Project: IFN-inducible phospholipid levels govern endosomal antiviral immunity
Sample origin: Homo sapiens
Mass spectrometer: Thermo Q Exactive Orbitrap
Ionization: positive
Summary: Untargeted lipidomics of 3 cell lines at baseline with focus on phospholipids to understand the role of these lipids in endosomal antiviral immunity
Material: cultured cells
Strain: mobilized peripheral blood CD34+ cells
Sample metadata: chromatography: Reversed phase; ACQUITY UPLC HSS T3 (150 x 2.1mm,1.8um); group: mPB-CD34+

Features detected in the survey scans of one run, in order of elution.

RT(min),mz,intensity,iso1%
13.70,265.123,1.1e4,-
13.70,284.880,1.0e4,-
13.70,156.990,1.0e4,-
13.70,264.889,1.0e4,-
13.70,322.078,9.8e3,-
13.70,276.908,9.3e3,-
13.70,359.241,8.0e3,-
13.70,304.882,7.5e3,-
13.70,222.936,7.1e3,-
13.71,428.037,5.0e4,-
13.71,205.065,2.2e4,-
13.71,232.087,1.6e4,-
13.71,332.869,1.3e4,-
13.71,326.830,1.2e4,-
13.71,237.139,1.1e4,-
13.71,242.879,1.0e4,-
13.71,271.890,9.3e3,-
13.71,286.837,8.7e3,-
13.73,186.912,1.0e5,-
13.73,146.980,2.2e4,-
13.73,162.009,2.0e4,-
13.73,264.856,1.3e4,-
13.73,204.045,1.3e4,-
13.73,207.074,1.1e4,-
13.73,348.071,1.0e4,-
13.73,444.032,7.9e3,-
13.74,226.905,5.8e4,-
13.74,508.004,4.6e4,10
13.74,204.923,3.0e4,-
13.74,220.926,2.7e4,-
13.74,268.915,2.0e4,-
13.74,362.986,1.5e4,-
13.74,278.166,1.3e4,-
13.74,246.933,1.2e4,-
13.74,529.986,9.7e3,-
13.74,366.838,8.5e3,-
13.74,388.874,7.9e3,-
13.74,484.976,7.4e3,-
13.74,244.871,7.1e3,-
13.74,551.967,7.1e3,-
13.74,405.010,7.0e3,-
13.74,249.908,6.9e3,-
13.74,349.180,6.8e3,-
13.74,270.894,6.8e3,-
13.76,266.967,4.6e4,-
13.76,322.993,3.3e4,-
13.76,288.949,1.5e4,-
13.76,202.886,1.4e4,-
13.76,251.155,8.9e3,-
13.76,344.856,8.2e3,-
13.76,384.967,8.0e3,-
13.76,369.867,7.6e3,-
13.77,306.871,3.7e4,-
13.77,242.908,2.3e4,-
13.77,241.222,1.3e4,-
13.77,280.163,9.0e3,-
13.77,310.931,8.9e3,-
13.77,347.885,8.1e3,-
13.77,191.043,7.8e3,-
13.77,234.086,6.9e3,-
13.79,142.948,1.3e5,-
13.79,205.076,2.4e4,-
13.79,328.853,1.6e4,-
13.79,322.874,1.4e4,-
13.79,341.004,1.1e4,-
13.79,439.213,6.7e3,-
13.80,284.889,6.5e4,-
13.80,404.849,2.3e4,-
13.80,356.076,2.0e4,-
13.80,244.897,2.0e4,-
13.80,300.892,1.6e4,-
13.80,460.844,1.3e4,-
13.80,300.863,1.2e4,-
13.80,426.831,1.1e4,-
13.80,266.878,8.6e3,-
13.80,308.908,7.2e3,-
13.80,203.061,7.0e3,-
13.82,239.225,3.5e4,11
13.82,502.825,1.0e4,-
13.83,262.907,1.0e5,-
13.83,227.206,2.2e4,-
13.83,240.925,1.2e4,-
13.83,264.150,8.4e3,-
13.83,239.137,8.4e3,-
13.83,322.845,8.3e3,-
13.83,220.070,7.9e3,-
13.83,226.212,7.9e3,-
13.84,613.160,1.0e4,-
13.84,220.897,6.8e3,-
13.85,211.194,4.6e4,10
13.85,424.363,1.5e4,37
13.85,384.814,1.1e4,-
13.85,362.832,8.9e3,-
13.85,349.055,7.0e3,-
13.87,225.209,6.5e4,-
13.90,382.866,5.1e4,-
13.90,398.841,1.3e4,-
13.95,346.881,9.8e3,-
13.95,338.342,9.4e3,-
14.02,142.948,1.1e5,-
14.02,126.092,8.7e3,-
14.12,132.134,9.5e3,-
14.14,126.091,7.5e3,-
14.20,128.127,4.6e4,-
14.21,142.948,9.4e4,-
14.32,402.345,6.5e3,-
14.40,126.092,7.4e3,-
14.62,132.134,1.2e4,-
14.66,132.134,9.2e3,-
14.74,141.091,6.6e3,-
14.81,126.092,6.9e3,-
14.84,139.988,8.2e4,5
14.94,139.988,9.6e4,-
